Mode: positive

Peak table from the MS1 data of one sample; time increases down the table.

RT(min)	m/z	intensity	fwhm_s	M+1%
0.08	112.955	1.4e1	4	-
0.10	145.932	2.7e1	3	-
0.15	186.963	3.9e1	4	-
0.17	135.950	1.7e1	4	-
0.17	159.966	1.6e1	4	-
0.17	118.944	1.2e1	6	-
0.18	142.961	1.7e1	5	-
0.19	117.935	2.8e1	4	-
0.19	158.003	1.2e1	5	-
0.21	111.023	1.3e1	7	-
0.25	145.929	2.7e1	3	-
0.26	262.860	1.2e1	5	-
0.30	117.936	3.2e1	11	-
0.32	186.957	3.6e1	9	-
0.32	258.891	1.7e1	5	-
0.32	139.966	1.4e1	5	-
0.34	111.972	1.2e1	5	-
0.36	107.952	1.2e1	19	-
0.39	118.946	1.6e1	4	-
0.41	143.960	3.4e1	10	-
0.41	145.932	3.0e1	6	-
0.45	258.886	1.8e1	3	-
0.48	143.963	3.0e1	2	-
0.48	135.948	2.4e1	19	-
0.48	118.944	1.7e1	8	-
0.49	135.944	2.2e1	12	-
0.51	241.885	1.8e1	9	-
0.52	114.968	1.4e1	3	-
0.53	182.979	1.3e1	4	-
0.57	143.963	2.8e1	4	-
0.58	159.963	1.3e1	8	-
0.60	145.932	4.2e1	3	-
0.61	117.938	3.2e1	6	-
0.62	143.959	3.0e1	6	-
0.62	107.952	1.5e1	13	-
0.63	142.963	1.8e1	4	-
0.63	112.960	1.8e1	6	-
0.64	118.941	1.5e1	3	-
0.68	146.166	3.5e1	5	-
0.70	585.887	6.5e1	4	-
0.70	840.840	4.2e1	2	-
0.70	256.942	3.7e1	3	-
0.70	152.037	3.5e1	5	-
0.70	699.870	2.7e1	3	-
0.70	798.833	2.4e1	3	-
0.70	145.942	1.5e1	3	-
0.71	726.860	6.8e1	4	-
0.71	869.826	6.8e1	3	-
0.71	870.826	6.8e1	4	54
0.71	255.947	6.7e1	4	-
0.71	753.857	6.0e1	3	-
0.71	555.857	6.0e1	4	-
0.71	868.836	5.6e1	3	-
0.71	100.025	5.6e1	6	-
0.71	500.903	5.1e1	4	-
0.71	727.853	5.1e1	4	-
0.71	674.823	5.1e1	3	-
0.71	129.029	4.3e1	4	-
0.71	133.000	4.3e1	5	-
0.71	684.828	3.8e1	3	-
0.71	301.899	3.6e1	5	-
0.71	842.821	3.5e1	3	-
0.71	130.020	3.2e1	4	-
0.71	856.817	2.6e1	3	-
0.71	884.796	2.5e1	2	-
0.71	926.815	2.5e1	3	-
0.71	1097.786	2.5e1	4	-
0.71	812.336	2.0e1	3	-
0.71	1212.756	1.5e1	4	-
0.72	756.846	6.1e1	3	-
0.72	112.969	4.9e1	4	-
0.72	615.874	4.9e1	2	-
0.72	529.872	4.7e1	3	-
0.72	242.000	4.3e1	4	-
0.72	123.044	4.3e1	4	-
0.72	105.005	3.9e1	5	-
0.72	110.310	3.7e1	3	-
0.72	203.973	3.6e1	4	-
0.72	116.989	3.5e1	4	-
0.72	812.848	3.2e1	4	-
0.72	897.809	2.9e1	4	-
0.72	469.914	2.9e1	4	-
0.72	568.855	2.8e1	3	-
0.72	985.788	2.7e1	3	-
0.72	153.032	2.7e1	3	-
0.72	956.814	2.3e1	3	-
0.72	369.879	2.3e1	3	-
0.72	912.324	1.8e1	3	-
0.73	299.906	7.5e1	4	-
0.73	214.919	6.6e1	4	-
0.73	298.942	4.6e1	3	-
0.73	271.946	3.8e1	4	-
0.73	899.796	3.7e1	3	88
0.73	263.934	3.3e1	3	-
0.73	483.855	3.3e1	4	-
0.73	272.948	2.3e1	4	-
0.73	797.838	1.8e1	3	-
0.74	885.811	2.4e1	2	-
0.74	838.826	2.2e1	3	-
0.74	156.022	2.1e1	5	-
0.74	356.935	2.2e1	4	-
0.74	337.923	1.5e1	4	-
0.79	207.891	6.6e1	3	-
0.80	714.654	3.2e1	4	-
0.85	359.901	4.7e1	2	-
0.85	305.135	4.4e1	6	-
0.85	472.866	3.5e1	4	-
0.85	120.066	4.3e1	3	-
0.85	510.794	3.1e1	3	-
0.86	149.065	5.4e1	5	-
0.86	348.775	4.4e1	3	-
0.87	310.827	6.1e1	3	-
0.87	177.065	2.1e1	4	-
0.90	112.898	1.6e1	3	-
0.90	264.020	5.4e1	4	-
0.91	446.187	5.2e1	3	-
0.92	885.250	6.5e1	4	-
0.92	115.039	4.0e1	4	-
0.92	106.050	3.6e1	3	-
0.92	157.016	2.4e1	6	-
0.93	306.136	7.2e1	2	-
0.93	136.064	6.5e1	3	-
0.93	508.160	5.0e1	2	-
0.93	133.062	4.9e1	8	-
0.93	441.109	4.9e1	3	-
0.93	484.115	4.8e1	3	-
0.93	1038.837	2.7e1	2	-
0.94	696.221	7.2e1	3	-
0.94	1578.971	7.1e1	3	-
0.94	279.042	7.0e1	6	-
0.94	679.208	6.6e1	3	-
0.94	514.124	6.2e1	4	-
0.94	475.184	5.1e1	6	-
0.94	643.166	4.8e1	4	-
0.94	1407.911	4.2e1	3	264
0.94	558.088	3.7e1	5	-
0.94	477.168	3.7e1	3	-
0.94	451.054	3.1e1	6	-
0.95	576.097	5.3e1	4	-
0.95	525.660	4.8e1	3	-
0.95	541.132	4.4e1	3	51
0.95	354.103	4.2e1	3	-
0.96	265.020	6.9e1	7	-
0.96	603.046	6.6e1	4	-
0.96	798.126	6.3e1	2	-
0.96	1203.235	3.1e1	4	-
0.96	776.114	7.4e1	10	-
0.96	143.035	2.6e1	4	-
0.96	120.065	1.7e1	6	-
0.97	1201.223	6.4e1	6	-
0.97	805.174	3.6e1	6	-
0.97	949.188	1.9e1	3	-
0.98	874.069	2.2e1	4	-
0.99	1239.178	4.4e1	4	-
0.99	601.070	2.6e1	3	-
0.99	314.082	2.2e1	3	-
0.99	843.133	2.0e1	5	-
1.00	457.002	4.2e1	5	-
1.00	553.063	4.1e1	4	-
1.00	366.108	3.3e1	4	-
1.00	382.872	2.4e1	3	-
1.01	874.091	2.7e1	4	-
1.01	174.889	1.6e1	4	-
1.01	499.117	4.1e1	8	-
1.01	800.114	2.3e1	4	-
1.01	491.179	2.2e1	5	-
1.01	102.052	2.1e1	3	-
1.02	1141.239	3.3e1	3	-
1.02	1543.330	2.0e1	5	-
1.02	210.940	1.9e1	5	-
1.02	1241.210	1.8e1	5	-
1.02	305.129	1.5e1	4	-
1.03	707.217	4.1e1	6	-
1.03	841.214	1.8e1	3	-
1.03	462.174	1.8e1	4	-
1.03	106.050	1.5e1	4	-
1.04	105.112	1.6e1	5	-
1.05	476.158	7.4e1	7	-
1.05	805.182	4.3e1	4	-
1.05	525.155	2.7e1	4	-
1.05	500.111	1.6e1	8	-
1.05	382.638	1.5e1	6	-
1.05	138.054	1.2e1	3	-
1.06	739.154	5.4e1	7	-
1.06	576.092	5.0e1	7	-
1.06	724.202	4.3e1	2	-
1.06	133.064	3.2e1	3	-
1.06	433.016	3.1e1	11	-
1.06	836.119	2.9e1	6	-
1.06	558.092	2.6e1	5	-
1.06	463.059	2.3e1	4	-
1.06	475.174	2.3e1	4	-
1.06	501.043	1.7e1	5	-
1.07	145.053	4.9e1	3	-
1.07	102.057	2.5e1	2	-
1.07	115.040	1.7e1	9	-
1.07	370.080	1.6e1	4	-
1.07	163.061	1.3e1	3	-
1.07	543.145	2.1e1	4	-
1.07	184.078	1.4e1	6	-
1.07	602.072	1.3e1	3	-
1.08	275.995	5.8e1	5	-
1.08	219.026	1.4e1	6	-
1.10	230.993	3.7e1	3	-
1.10	279.042	2.0e1	5	-
1.10	233.984	1.3e1	4	-
1.10	116.035	1.2e1	5	-
1.12	102.053	1.6e1	13	-
1.15	275.998	4.6e1	6	-
1.16	268.951	3.1e1	6	-
1.16	133.031	1.3e1	5	-
1.17	490.185	3.4e1	4	-
1.18	230.992	4.5e1	7	-
1.18	557.117	2.6e1	7	-
1.18	463.064	1.4e1	5	-
1.18	408.006	1.3e1	4	-
1.18	129.018	4.1e1	10	-
1.18	139.003	3.1e1	9	-
1.18	247.041	2.9e1	10	-
1.18	150.059	2.2e1	4	-
1.19	189.040	1.8e1	9	-
1.20	104.069	1.4e1	10	-
1.21	105.112	1.2e1	6	-
1.22	134.045	3.2e1	22	-
1.24	543.126	3.6e1	3	-
1.24	738.149	2.7e1	9	-
1.24	314.079	1.2e1	4	-
1.26	219.109	1.2e1	4	-
1.26	130.970	1.2e1	4	-
1.28	476.164	2.9e1	8	-
1.28	145.048	2.0e1	7	-
1.28	113.964	1.9e1	5	-
1.28	325.116	1.8e1	3	-
1.29	275.994	5.0e1	12	-
1.29	588.069	1.7e1	5	-
1.30	174.078	1.9e1	3	-
1.31	460.203	6.1e1	4	-
1.31	145.055	1.5e1	6	-
1.31	426.014	1.3e1	3	-
1.32	101.027	1.7e1	7	-
1.33	146.093	6.7e1	3	-
1.33	349.079	6.1e1	3	-
1.33	356.154	5.0e1	3	-
1.33	124.042	4.5e1	3	-
1.33	113.031	2.0e1	3	-
1.33	438.028	2.0e1	5	-
1.33	109.031	1.5e1	3	-
1.34	136.061	5.1e1	4	-
1.34	115.040	2.7e1	5	-
1.34	279.029	1.9e1	4	-
1.34	451.042	3.8e1	3	-
1.34	157.015	3.8e1	12	-
1.34	111.008	1.9e1	7	-
1.35	139.003	3.4e1	7	-
1.35	396.036	3.2e1	4	-
1.35	738.166	1.5e1	4	-
1.35	591.069	1.4e1	7	-
1.36	130.966	2.1e1	3	-
1.37	189.041	2.6e1	5	-
1.37	365.099	2.4e1	4	-
1.38	390.984	1.2e1	3	-
1.39	113.035	1.4e1	4	-
1.40	104.056	4.5e1	5	-
1.40	123.054	2.2e1	5	-
1.42	157.010	3.0e1	4	-
1.42	115.042	1.9e1	8	-
1.43	247.044	1.2e1	4	-
1.44	158.960	2.3e1	4	-
1.44	130.970	2.3e1	6	-
1.44	407.999	1.8e1	5	-
1.45	453.978	1.5e1	9	-
1.45	244.987	2.5e1	4	-
1.45	348.065	2.3e1	6	-
1.45	603.077	1.7e1	4	-
1.46	365.103	2.2e1	9	-
1.47	335.950	2.3e1	5	-
1.47	113.966	1.6e1	4	-
1.48	426.010	1.9e1	7	-
1.49	320.145	5.0e1	5	-
1.49	147.077	2.4e1	8	-
1.50	405.984	6.6e1	5	-
1.50	244.991	3.1e1	4	-
1.50	433.003	2.2e1	5	-
1.50	115.036	2.0e1	5	-
1.51	464.985	3.4e1	3	-
1.51	123.011	2.9e1	6	-
1.51	329.940	1.7e1	5	-
1.51	227.019	6.5e1	5	-
1.51	170.019	2.5e1	5	-
1.52	391.988	3.1e1	5	-
1.52	435.004	1.2e1	5	-
1.53	247.134	3.2e1	4	-
1.53	189.126	3.2e1	3	-
1.53	406.144	2.6e1	2	-
1.53	591.070	2.2e1	6	-
1.54	111.008	7.0e1	4	-
1.54	230.992	6.3e1	5	-
1.54	215.014	4.7e1	3	-
1.54	589.066	4.1e1	6	-
1.54	588.065	3.7e1	7	-
1.54	435.993	2.3e1	5	-
1.54	140.011	1.9e1	4	-
1.55	157.015	6.2e1	6	-
1.55	147.029	4.3e1	4	-
1.55	263.957	2.8e1	7	-
1.55	395.997	2.2e1	4	-
1.56	275.016	6.6e1	3	-
1.56	155.036	6.2e1	5	-
1.56	406.153	3.2e1	3	-
1.56	104.106	3.0e1	4	-
1.56	408.014	2.9e1	8	-
1.56	155.033	5.8e1	8	-
1.56	201.958	2.6e1	6	-
1.57	229.155	5.0e1	5	-
1.57	201.042	4.3e1	4	-
1.57	726.083	2.1e1	4	-
1.57	363.550	1.7e1	5	-
1.57	427.012	1.6e1	9	-
1.58	391.003	2.5e1	4	-
1.59	568.141	4.8e1	4	-
1.59	106.051	1.4e1	5	-
1.59	449.984	1.2e1	3	-
1.60	415.097	2.8e1	5	-
1.61	256.134	2.4e1	7	-
1.62	182.080	3.3e1	7	-
1.62	348.073	4.4e1	8	-
1.62	211.967	1.7e1	8	-
1.64	128.955	3.3e1	9	-
1.65	115.039	1.5e1	5	-
1.65	306.000	1.5e1	4	-
1.66	396.038	2.6e1	5	-
1.67	261.062	1.6e1	5	-
1.68	129.019	1.7e1	4	-
1.69	228.965	3.4e1	4	-
1.72	322.087	1.7e1	6	-
1.73	229.154	1.7e1	5	-
1.73	275.991	3.2e1	4	-
1.76	117.941	1.8e1	6	-
1.76	104.106	1.5e1	8	-
1.77	141.960	5.1e1	15	-
1.77	128.952	2.7e1	5	-
1.78	148.063	2.1e1	4	-
1.78	129.019	1.4e1	6	-
1.79	158.000	1.2e1	5	-
1.80	128.957	2.8e1	5	-
1.80	127.038	1.6e1	5	-
1.81	323.085	7.5e1	5	-
1.81	673.175	3.3e1	5	-
1.81	172.060	1.7e1	3	-
1.81	364.069	1.4e1	4	-
1.82	360.142	2.9e1	5	-
1.82	111.017	1.3e1	5	-
1.82	115.039	1.3e1	7	-
1.84	410.051	2.1e1	3	-
1.85	229.154	4.8e1	4	-
1.85	542.057	4.2e1	3	-
1.86	283.127	1.2e1	2	-
1.87	147.045	5.7e1	6	-
1.88	484.110	5.9e1	4	-
1.88	524.196	4.9e1	3	-
1.88	119.051	4.3e1	5	-
1.89	166.062	5.8e1	6	-
1.89	450.200	4.1e1	3	-
1.89	484.121	4.0e1	6	-
1.89	307.579	3.4e1	4	-
1.89	213.984	2.7e1	6	-
1.89	175.087	1.2e1	4	-
1.89	189.956	7.2e1	3	-
1.89	229.159	4.5e1	4	-
1.89	219.137	2.5e1	5	-
1.89	538.130	2.4e1	6	-
1.89	275.017	2.2e1	4	-
1.89	290.139	1.4e1	5	-
1.90	241.159	4.5e1	3	-
1.90	217.950	2.4e1	7	-
1.91	189.124	4.1e1	5	-
1.91	221.089	2.4e1	3	-
1.91	549.234	1.2e1	4	-
1.92	170.044	3.7e1	3	-
1.92	143.120	1.2e1	2	-
1.93	130.972	3.1e1	5	-
1.96	349.080	3.7e1	4	-
1.96	462.256	2.3e1	4	-
1.97	357.221	1.3e1	3	-
1.97	143.962	1.2e1	4	-
1.98	588.110	6.7e1	2	-
1.98	229.154	4.6e1	5	-
1.98	121.065	4.1e1	7	-
2.00	112.960	1.2e1	5	-
2.00	111.019	1.4e1	5	-
2.01	702.130	2.2e1	3	-
2.02	780.313	5.7e1	3	-
2.02	161.012	5.1e1	3	-
2.04	133.105	6.9e1	4	-
2.04	258.148	2.3e1	4	-
2.05	474.214	2.8e1	6	-
2.05	193.131	1.4e1	3	-
2.06	284.101	5.8e1	3	-
2.08	117.939	1.5e1	6	-
2.09	143.122	1.7e1	4	-
